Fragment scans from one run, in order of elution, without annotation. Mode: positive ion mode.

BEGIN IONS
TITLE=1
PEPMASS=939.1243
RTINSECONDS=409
391.106 3
463.108 4
479.153 47
480.117 15
481.108 100
482.102 16
483.074 8
495.083 5
497.065 5
499.083 4
921.472 4
END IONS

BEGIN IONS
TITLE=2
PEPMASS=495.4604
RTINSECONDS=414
331.991 9
358.960 9
360.991 14
366.053 12
377.209 16
387.033 100
388.035 10
388.996 33
404.991 12
407.071 23
417.053 8
424.102 8
435.272 14
448.969 11
464.147 28
476.020 15
476.966 13
478.983 42
END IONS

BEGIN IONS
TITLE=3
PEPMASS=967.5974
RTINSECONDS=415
477.061 23
479.052 19
481.083 28
493.065 32
495.066 100
496.080 31
497.090 28
507.062 45
508.025 16
509.103 49
510.084 17
511.116 37
513.151 24
930.363 19
947.358 19
948.451 59
949.431 53
950.449 35
END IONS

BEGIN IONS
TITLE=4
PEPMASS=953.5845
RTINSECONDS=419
477.054 24
478.029 16
479.097 47
480.118 17
481.116 40
483.135 17
493.062 25
495.090 95
496.107 29
497.084 100
498.119 25
499.080 22
511.105 20
513.090 18
933.455 32
934.453 20
935.492 18
936.480 14
END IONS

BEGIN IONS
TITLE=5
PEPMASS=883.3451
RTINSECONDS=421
381.034 8
411.134 8
425.088 11
429.080 100
430.056 14
439.008 10
440.040 10
443.022 9
591.260 41
592.184 7
719.270 8
737.457 12
738.368 6
813.336 6
845.307 6
863.243 9
864.025 6
865.354 16
END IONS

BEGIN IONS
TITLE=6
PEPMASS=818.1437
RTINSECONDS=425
290.150 3
292.138 20
308.137 5
310.103 22
326.163 2
343.342 2
344.086 100
345.099 19
346.076 3
472.888 2
799.251 2
799.775 2
800.373 3
801.387 2
END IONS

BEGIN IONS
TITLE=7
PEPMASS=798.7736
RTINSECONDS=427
283.085 5
308.079 7
309.126 5
326.098 44
327.134 4
328.114 5
329.102 4
344.092 100
345.003 19
435.901 7
484.284 5
488.741 5
494.015 5
495.954 4
616.174 14
779.404 8
780.274 8
781.170 7
END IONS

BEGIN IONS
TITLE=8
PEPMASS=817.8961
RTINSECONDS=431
278.070 5
292.123 6
310.259 8
328.086 5
343.795 16
344.073 100
345.076 21
430.836 4
599.273 4
654.272 4
685.899 4
753.356 6
780.447 5
782.363 4
798.166 15
798.409 9
800.393 4
801.275 10
END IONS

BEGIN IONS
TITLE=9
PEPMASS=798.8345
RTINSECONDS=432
324.305 54
344.149 96
368.834 48
389.960 100
403.046 47
450.904 53
514.045 56
611.178 64
644.210 57
699.319 66
734.206 56
739.138 56
762.086 64
779.268 76
780.236 64
780.739 64
781.393 60
782.445 65
END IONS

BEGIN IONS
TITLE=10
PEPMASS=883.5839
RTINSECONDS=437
428.960 76
429.178 53
557.138 43
571.152 32
591.202 46
592.190 33
737.423 32
836.055 38
837.993 36
846.371 34
854.065 38
863.826 39
864.381 38
865.083 42
865.432 100
866.212 64
866.426 43
867.116 44
END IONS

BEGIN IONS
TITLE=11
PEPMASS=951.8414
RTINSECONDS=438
477.089 22
478.078 14
479.117 100
480.095 36
481.085 40
493.067 79
494.062 37
495.071 89
496.050 45
497.107 58
498.083 17
498.982 10
511.187 15
886.528 11
904.340 9
932.430 43
933.414 18
934.435 32
END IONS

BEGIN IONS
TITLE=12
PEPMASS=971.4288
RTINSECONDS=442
477.036 18
479.075 40
481.071 25
493.126 19
495.062 49
496.206 18
497.120 100
498.102 42
499.112 45
511.115 52
513.114 76
514.087 17
515.148 22
934.480 24
935.433 21
951.457 30
952.397 45
953.433 57
END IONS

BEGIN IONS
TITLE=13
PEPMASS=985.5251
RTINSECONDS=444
479.158 28
481.098 30
493.122 34
495.094 50
497.126 78
509.048 45
511.118 100
513.086 75
525.122 36
527.092 51
529.176 27
541.122 22
937.360 28
948.355 24
965.378 44
966.492 69
967.460 61
968.401 27
END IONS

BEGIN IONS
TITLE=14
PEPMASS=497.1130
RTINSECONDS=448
354.932 2
369.079 2
370.995 100
372.017 25
439.029 4
449.053 2
463.053 4
467.158 4
477.866 2
479.013 4
479.216 4
479.403 2
480.158 3
481.103 12
END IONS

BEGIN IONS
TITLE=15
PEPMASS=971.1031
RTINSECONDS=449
465.117 9
479.130 12
481.077 11
493.083 15
495.116 32
496.114 9
497.121 100
498.130 13
499.105 54
500.134 11
511.108 17
512.088 8
513.130 20
935.303 7
951.487 19
952.402 14
953.420 18
954.386 7
END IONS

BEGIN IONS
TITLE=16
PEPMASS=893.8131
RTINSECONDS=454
412.144 3
421.070 3
435.007 3
436.986 3
441.140 2
720.390 3
874.414 3
875.474 100
876.456 41
877.465 11
END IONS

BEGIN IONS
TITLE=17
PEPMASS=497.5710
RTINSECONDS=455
305.084 14
370.925 65
372.107 28
396.335 14
406.022 21
436.852 28
443.115 14
449.091 25
450.971 27
461.019 20
463.086 19
467.077 22
467.928 14
477.897 27
478.118 18
479.094 92
480.024 21
481.131 100
END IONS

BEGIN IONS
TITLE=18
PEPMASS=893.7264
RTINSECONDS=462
392.968 16
420.040 34
423.035 25
436.816 19
437.079 21
452.148 16
467.114 20
507.803 22
554.149 16
815.773 16
846.281 26
856.442 25
857.313 24
874.459 64
875.481 100
876.526 42
877.275 21
877.595 23
END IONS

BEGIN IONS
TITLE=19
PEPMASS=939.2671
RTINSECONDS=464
463.088 13
477.078 6
479.092 30
480.136 9
481.120 50
482.145 12
483.109 14
495.078 8
497.122 61
498.210 6
499.113 100
500.062 6
867.413 22
904.456 7
919.472 16
920.516 12
921.445 11
922.514 7
END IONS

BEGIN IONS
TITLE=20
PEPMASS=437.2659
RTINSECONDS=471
193.022 7
198.959 9
212.990 11
263.098 15
287.209 8
293.084 13
302.912 100
303.934 9
317.130 11
345.022 11
356.053 16
376.968 13
406.960 8
417.136 13
417.846 12
418.865 10
419.274 14
421.053 8
END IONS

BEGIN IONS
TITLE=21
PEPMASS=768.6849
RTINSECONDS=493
259.100 3
264.188 4
271.054 2
276.127 5
277.066 3
294.169 60
295.145 14
312.106 100
312.761 5
313.120 15
439.024 7
750.380 3
END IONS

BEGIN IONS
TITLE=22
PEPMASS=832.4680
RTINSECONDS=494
276.162 7
294.153 59
295.005 7
312.130 100
312.762 6
313.126 12
318.160 3
374.206 3
782.435 4
783.303 3
794.390 5
795.386 3
811.373 3
812.402 11
812.829 4
813.433 14
814.441 9
815.509 6
END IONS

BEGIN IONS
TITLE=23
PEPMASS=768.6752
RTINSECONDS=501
294.087 71
312.119 100
313.048 39
373.053 11
411.065 14
421.002 20
423.021 12
439.071 54
440.030 25
457.077 48
458.133 13
596.084 12
651.241 22
733.183 12
749.177 13
750.107 12
750.415 40
751.293 19
END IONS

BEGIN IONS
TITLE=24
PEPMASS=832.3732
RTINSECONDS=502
294.049 44
312.022 39
312.220 24
318.130 19
330.002 35
347.887 25
360.195 100
377.035 31
389.996 29
408.967 34
476.027 21
479.205 25
750.473 21
798.365 22
812.472 42
813.372 74
814.497 29
815.322 35
END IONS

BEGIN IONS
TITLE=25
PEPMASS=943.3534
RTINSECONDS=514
330.179 4
463.050 3
465.085 4
467.076 3
481.114 26
482.080 9
483.090 100
484.092 18
484.258 2
485.111 5
497.136 4
499.029 2
501.125 3
923.387 8
924.500 5
925.418 4
926.403 2
END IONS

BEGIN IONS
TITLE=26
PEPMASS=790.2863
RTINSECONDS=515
312.128 3
318.181 7
330.155 100
331.142 17
423.020 2
439.807 2
443.135 2
752.349 2
755.501 3
770.464 8
771.207 2
771.459 6
772.555 45
773.524 25
END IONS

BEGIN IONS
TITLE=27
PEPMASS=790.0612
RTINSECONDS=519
330.140 75
331.145 18
344.210 8
345.184 4
385.940 3
479.147 3
516.109 3
618.278 3
719.467 3
752.531 9
753.211 3
753.729 3
754.465 10
769.911 3
770.472 56
771.490 26
772.500 100
773.500 36
END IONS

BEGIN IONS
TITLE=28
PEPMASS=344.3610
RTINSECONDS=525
198.053 3
252.053 2
264.961 2
270.166 3
278.178 5
281.272 4
282.150 44
283.070 2
300.140 100
301.135 6
308.149 19
308.969 5
310.147 3
326.161 97
327.021 2
327.293 12
END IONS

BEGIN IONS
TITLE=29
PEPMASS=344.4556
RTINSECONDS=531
263.959 4
266.022 5
270.294 8
278.115 6
282.164 25
283.084 4
284.303 6
300.071 47
300.316 3
301.024 6
308.113 20
326.204 100
327.234 10
END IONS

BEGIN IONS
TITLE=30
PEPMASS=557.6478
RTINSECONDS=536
317.130 16
383.173 14
401.281 15
409.128 17
423.160 20
427.204 12
429.233 17
431.245 13
437.143 13
459.212 27
473.164 31
487.246 13
503.290 34
521.305 92
521.444 21
522.256 45
539.314 100
540.218 21
END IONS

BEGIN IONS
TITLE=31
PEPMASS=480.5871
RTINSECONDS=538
222.024 29
223.964 30
264.149 16
265.202 13
282.179 44
300.144 39
308.168 27
318.142 33
326.140 58
327.113 10
344.160 79
345.128 19
426.266 21
437.159 8
444.148 24
462.231 100
463.254 34
464.139 9
END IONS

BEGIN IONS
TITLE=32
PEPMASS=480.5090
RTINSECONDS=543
225.990 16
282.161 27
283.201 15
300.229 33
301.065 25
326.143 20
327.275 21
344.149 86
368.991 16
371.084 13
414.012 36
419.212 16
426.295 23
444.027 32
445.138 14
462.135 100
462.279 18
463.133 43
END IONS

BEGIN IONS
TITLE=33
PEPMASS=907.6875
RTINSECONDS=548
461.093 14
462.093 5
463.111 100
464.129 22
465.081 78
466.102 20
467.124 49
468.133 14
479.135 4
481.073 3
610.299 7
629.065 3
650.430 2
888.533 4
889.437 4
890.355 5
END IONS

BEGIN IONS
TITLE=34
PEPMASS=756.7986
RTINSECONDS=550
282.196 10
300.177 13
328.128 12
396.196 9
500.163 36
501.151 9
690.544 6
708.520 24
709.487 11
720.504 25
721.482 10
726.551 15
727.507 10
736.563 13
737.543 8
738.532 100
739.512 44
740.539 10
END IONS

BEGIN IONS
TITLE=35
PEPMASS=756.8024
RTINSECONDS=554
251.017 2
282.176 4
300.134 5
318.104 3
328.124 4
498.262 4
500.188 8
708.551 5
718.493 5
719.527 3
720.524 7
721.484 3
726.515 6
736.553 57
737.516 39
738.506 100
739.511 54
740.558 6
END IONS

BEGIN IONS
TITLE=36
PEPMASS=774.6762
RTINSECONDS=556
300.153 2
736.575 3
754.649 63
755.582 39
756.547 100
757.513 40
END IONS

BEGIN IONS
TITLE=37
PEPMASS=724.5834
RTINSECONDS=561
264.158 11
267.034 12
285.031 14
295.063 12
300.134 18
396.217 13
407.124 28
411.119 13
438.210 11
468.153 61
469.164 13
688.514 34
689.502 10
703.432 15
704.468 14
705.462 13
706.532 100
707.534 37
END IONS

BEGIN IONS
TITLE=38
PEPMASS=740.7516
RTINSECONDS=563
263.047 10
265.120 9
277.032 8
282.070 11
300.186 12
426.088 8
427.135 11
482.214 22
484.138 18
702.527 36
703.599 11
704.539 23
705.580 12
720.521 76
721.478 44
722.542 100
723.525 34
724.618 8
END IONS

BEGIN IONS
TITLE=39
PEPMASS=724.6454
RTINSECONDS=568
238.991 15
265.110 19
268.052 22
281.051 16
284.978 17
285.991 15
300.194 21
407.218 46
410.211 20
426.148 25
468.154 46
469.127 18
642.335 17
705.227 38
705.458 45
706.597 100
707.492 91
708.518 28
END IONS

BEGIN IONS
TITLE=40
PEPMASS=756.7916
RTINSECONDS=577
265.175 4
281.046 3
300.206 6
396.195 4
500.212 9
648.498 3
708.526 19
709.523 10
710.548 3
720.558 15
721.510 6
726.502 10
727.547 6
736.566 8
737.542 5
738.526 100
739.498 52
740.497 9
END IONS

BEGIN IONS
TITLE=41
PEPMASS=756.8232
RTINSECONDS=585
300.161 3
500.251 4
708.581 5
719.526 3
720.539 5
736.614 60
737.599 41
738.524 100
739.485 49
740.542 5
END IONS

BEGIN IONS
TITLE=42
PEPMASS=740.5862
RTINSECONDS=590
282.077 8
282.999 7
300.083 5
464.138 7
482.081 15
484.168 8
680.393 7
681.469 7
686.526 5
687.524 5
702.473 6
704.539 17
705.475 10
720.495 23
721.451 13
722.528 100
723.521 45
724.419 5
END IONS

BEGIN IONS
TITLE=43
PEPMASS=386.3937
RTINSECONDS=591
130.062 100
131.027 71
177.989 6
265.147 16
282.976 10
300.058 60
350.209 13
367.178 16
368.147 34
368.897 11
369.093 3
370.084 8
END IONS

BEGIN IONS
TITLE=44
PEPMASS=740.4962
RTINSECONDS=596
264.131 13
265.075 13
281.025 8
282.045 8
396.215 5
438.157 5
464.194 7
482.085 6
650.480 8
686.441 6
702.479 8
703.479 7
704.548 13
720.534 52
721.456 21
722.542 100
723.536 52
724.582 6
END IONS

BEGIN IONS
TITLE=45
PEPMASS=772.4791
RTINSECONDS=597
318.152 4
331.013 3
507.096 7
645.267 3
685.324 12
686.330 6
716.620 3
734.540 5
736.493 9
737.477 3
738.619 5
740.547 5
752.564 44
753.544 23
754.513 100
755.483 39
756.539 4
772.477 9
END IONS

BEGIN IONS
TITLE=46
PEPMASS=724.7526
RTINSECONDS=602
279.953 14
396.140 22
407.040 16
468.141 34
469.257 15
540.348 15
552.303 28
553.425 15
568.325 29
666.537 23
688.514 67
705.273 26
705.523 22
706.131 21
706.469 100
707.519 67
708.426 24
723.140 23
END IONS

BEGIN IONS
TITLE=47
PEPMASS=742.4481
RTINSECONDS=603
265.118 6
282.107 5
284.990 7
300.145 10
396.143 5
425.045 5
466.131 6
484.162 8
486.182 10
650.478 7
704.517 5
706.403 5
707.484 5
722.554 74
723.546 37
724.534 100
725.539 32
737.369 5
END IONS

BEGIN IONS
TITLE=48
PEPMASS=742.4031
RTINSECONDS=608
282.126 7
300.125 17
396.130 8
438.224 5
447.084 7
468.126 7
480.297 24
481.289 7
484.058 13
485.126 8
486.189 18
704.541 14
705.482 6
706.421 5
722.529 100
723.552 50
724.539 62
725.496 21
END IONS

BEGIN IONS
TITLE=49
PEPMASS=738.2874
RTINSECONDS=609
246.984 3
383.022 3
482.109 8
483.102 3
484.047 3
560.229 2
663.417 3
682.461 3
688.485 3
693.528 2
702.386 4
703.461 4
704.527 4
718.492 21
719.487 13
720.515 100
721.488 39
722.523 17
END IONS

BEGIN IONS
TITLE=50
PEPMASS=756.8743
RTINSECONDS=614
282.137 5
300.142 11
478.239 4
480.250 5
482.184 4
484.164 3
500.206 5
705.616 3
708.614 3
718.480 3
720.470 4
722.579 13
724.563 5
736.563 64
737.561 91
738.525 100
739.515 59
740.550 32
END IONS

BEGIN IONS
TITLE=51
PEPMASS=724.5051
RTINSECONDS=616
264.950 11
282.140 14
300.209 13
468.068 12
527.298 12
568.214 24
584.342 17
585.401 11
670.659 11
688.542 16
689.494 12
704.488 25
705.457 27
706.205 15
706.535 100
707.389 37
707.603 16
708.504 24
END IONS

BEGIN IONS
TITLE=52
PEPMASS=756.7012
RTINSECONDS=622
282.110 3
300.229 4
318.137 3
328.058 4
500.283 3
720.487 3
721.468 2
722.594 4
730.548 3
736.523 14
737.511 43
738.524 100
739.486 43
740.496 13
754.493 3
END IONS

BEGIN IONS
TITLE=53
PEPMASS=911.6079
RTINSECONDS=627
465.093 10
466.137 7
467.096 100
468.145 44
469.124 9
656.550 10
724.388 7
852.311 7
874.509 10
875.225 8
876.546 7
892.552 18
893.143 11
893.420 13
893.620 13
894.410 14
895.496 15
909.552 21
END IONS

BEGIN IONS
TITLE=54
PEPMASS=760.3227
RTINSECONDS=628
300.216 14
318.082 9
319.075 4
443.073 5
463.058 4
464.087 6
465.102 10
480.379 4
485.201 5
604.397 4
698.474 4
722.432 4
724.568 7
725.378 4
740.542 100
741.484 63
742.528 84
743.464 34
END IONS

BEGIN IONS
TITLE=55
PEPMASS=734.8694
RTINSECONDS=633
252.009 9
268.110 10
408.162 97
409.161 33
434.168 50
435.160 15
451.172 100
452.154 31
476.189 9
494.206 15
519.264 9
534.261 15
590.340 67
591.362 24
702.481 8
716.510 39
717.507 35
718.513 10
END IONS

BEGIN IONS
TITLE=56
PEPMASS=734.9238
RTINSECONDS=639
408.117 17
409.087 3
434.161 12
435.097 3
451.147 20
452.192 6
550.277 6
551.323 4
590.349 100
591.354 45
592.311 10
686.538 2
702.514 15
703.426 7
704.485 3
716.525 20
717.494 11
718.528 4
END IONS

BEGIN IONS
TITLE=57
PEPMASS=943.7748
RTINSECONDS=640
458.173 26
465.107 51
466.121 92
467.062 74
481.136 46
483.167 82
484.054 40
484.929 22
499.109 83
500.086 92
522.206 94
523.252 27
802.414 24
878.447 24
923.561 24
924.551 100
925.398 80
926.647 22
END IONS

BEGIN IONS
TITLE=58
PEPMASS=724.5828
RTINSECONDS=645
422.051 10
459.090 12
468.097 15
564.349 11
566.343 86
567.343 42
568.348 35
569.277 14
582.383 38
583.295 10
584.449 18
641.264 14
678.347 10
704.507 73
705.539 37
706.544 61
707.516 50
722.523 100
END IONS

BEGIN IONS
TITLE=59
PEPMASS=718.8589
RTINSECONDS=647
235.105 6
407.061 10
449.158 10
453.154 7
460.034 10
462.144 6
576.266 14
664.437 7
670.504 31
671.473 10
672.400 11
682.508 33
683.564 10
699.451 20
700.524 100
701.326 19
701.582 31
702.572 24
END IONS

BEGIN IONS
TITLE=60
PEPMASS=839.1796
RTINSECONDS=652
377.124 5
429.130 77
430.121 28
431.091 100
432.068 14
482.148 2
483.129 4
484.114 4
495.008 2
495.297 3
497.474 5
497.702 3
497.968 3
818.584 3
819.395 3
821.400 3
END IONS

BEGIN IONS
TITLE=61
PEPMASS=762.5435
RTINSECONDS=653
265.916 8
332.009 14
332.983 10
334.006 69
334.975 30
337.120 7
377.991 31
378.942 7
405.982 10
406.999 6
407.964 100
409.000 17
724.613 6
742.581 35
743.737 29
744.365 62
745.063 7
745.389 12
END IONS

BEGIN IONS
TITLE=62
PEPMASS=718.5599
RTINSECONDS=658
391.104 4
450.177 4
452.173 3
487.270 3
560.357 10
562.328 5
664.597 3
668.547 29
669.510 16
670.502 45
671.520 22
682.527 8
683.379 5
698.539 66
699.480 36
700.540 100
701.509 47
702.560 13
END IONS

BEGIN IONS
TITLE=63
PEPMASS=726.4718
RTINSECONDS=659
300.087 4
370.956 5
373.112 3
391.081 6
411.039 2
480.301 100
481.263 27
500.182 9
584.335 2
642.420 4
688.452 6
690.487 3
706.549 47
707.553 23
708.522 14
709.507 7
724.511 3
END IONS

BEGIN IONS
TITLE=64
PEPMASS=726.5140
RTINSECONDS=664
318.087 7
371.041 10
391.073 9
410.929 7
450.095 6
464.110 12
480.297 100
481.365 21
582.418 12
584.332 15
679.445 10
688.645 8
706.537 47
707.499 46
708.477 41
709.515 12
710.474 11
724.527 8
END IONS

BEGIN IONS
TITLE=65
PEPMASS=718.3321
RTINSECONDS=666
343.930 21
345.003 14
399.169 15
400.094 15
423.049 19
513.131 17
556.436 16
638.270 14
658.422 24
668.570 40
669.395 23
670.527 52
683.409 19
698.489 75
699.546 66
700.482 100
701.461 66
702.449 29
END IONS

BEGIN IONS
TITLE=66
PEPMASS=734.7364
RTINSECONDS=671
306.064 8
452.180 11
576.330 22
577.376 9
590.314 11
594.368 14
686.538 18
687.443 9
698.348 10
699.594 8
700.595 16
702.531 18
703.554 18
714.506 8
715.475 17
716.570 100
717.597 48
718.494 19
END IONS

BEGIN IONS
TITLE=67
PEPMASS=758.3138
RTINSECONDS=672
282.149 11
300.136 21
386.171 13
480.265 20
484.141 11
500.159 28
502.185 19
576.308 9
600.346 11
694.488 8
720.555 22
722.465 19
723.574 11
724.454 18
738.463 89
739.476 51
740.498 100
741.476 41
END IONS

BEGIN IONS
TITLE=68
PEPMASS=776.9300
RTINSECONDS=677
300.133 3
328.151 19
329.179 4
502.230 5
740.609 2
758.615 100
759.034 5
759.511 52
760.523 13
END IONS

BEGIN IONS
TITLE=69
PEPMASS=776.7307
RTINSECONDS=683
300.115 4
310.049 2
328.110 21
329.115 8
463.069 3
464.147 13
465.164 4
500.240 5
520.183 2
738.487 4
740.559 4
741.574 3
742.547 2
756.607 100
757.545 57
758.562 58
759.527 30
760.560 6
END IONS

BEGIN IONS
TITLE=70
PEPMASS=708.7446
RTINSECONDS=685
211.044 4
252.032 5
267.072 9
268.050 6
310.113 5
534.296 5
543.311 9
544.318 5
550.400 8
552.352 100
553.356 37
554.376 9
567.433 18
568.399 68
569.360 23
570.344 5
690.583 36
691.565 14
END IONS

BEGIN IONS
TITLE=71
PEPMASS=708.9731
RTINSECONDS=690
239.092 6
252.044 9
267.129 7
482.241 7
513.224 6
534.385 6
543.486 9
550.377 7
552.315 100
553.343 54
554.483 6
555.330 8
567.346 19
568.351 86
569.351 19
690.597 41
691.552 20
692.560 6
END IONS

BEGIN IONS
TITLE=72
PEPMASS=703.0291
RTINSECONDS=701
434.062 2
451.150 2
473.237 4
499.289 2
514.364 5
528.295 3
529.241 3
544.336 23
545.269 9
546.330 8
562.383 3
654.528 78
655.548 35
656.492 9
666.525 3
684.554 100
685.516 41
686.513 12
END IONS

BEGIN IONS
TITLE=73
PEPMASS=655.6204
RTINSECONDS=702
194.969 2
213.072 3
213.968 2
249.015 8
250.019 4
251.111 9
252.057 3
269.062 2
291.104 4
374.023 3
375.116 100
376.111 21
377.142 19
378.102 4
391.071 3
393.106 55
394.119 12
636.410 3
END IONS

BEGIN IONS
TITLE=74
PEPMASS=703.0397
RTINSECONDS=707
310.014 2
434.210 4
451.103 2
473.241 5
514.247 4
528.385 2
544.346 19
545.367 8
546.344 6
560.271 2
562.336 5
563.380 3
654.554 72
655.561 32
656.483 11
684.553 100
685.500 51
686.508 14
END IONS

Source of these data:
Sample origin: Fungi
Mass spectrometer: amaZon X
Study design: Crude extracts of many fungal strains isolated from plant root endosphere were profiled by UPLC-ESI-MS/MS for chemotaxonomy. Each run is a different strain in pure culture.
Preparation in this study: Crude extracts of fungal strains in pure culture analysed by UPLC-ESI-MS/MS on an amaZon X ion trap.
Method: UPLC-ESI-MS/MS, amaZon X
Material: crude extract of pure fungal culture
Setting: root endosphere isolate
Project: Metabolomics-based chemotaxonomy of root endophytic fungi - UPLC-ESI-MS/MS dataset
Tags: Endophytes, Fungi
MassIVE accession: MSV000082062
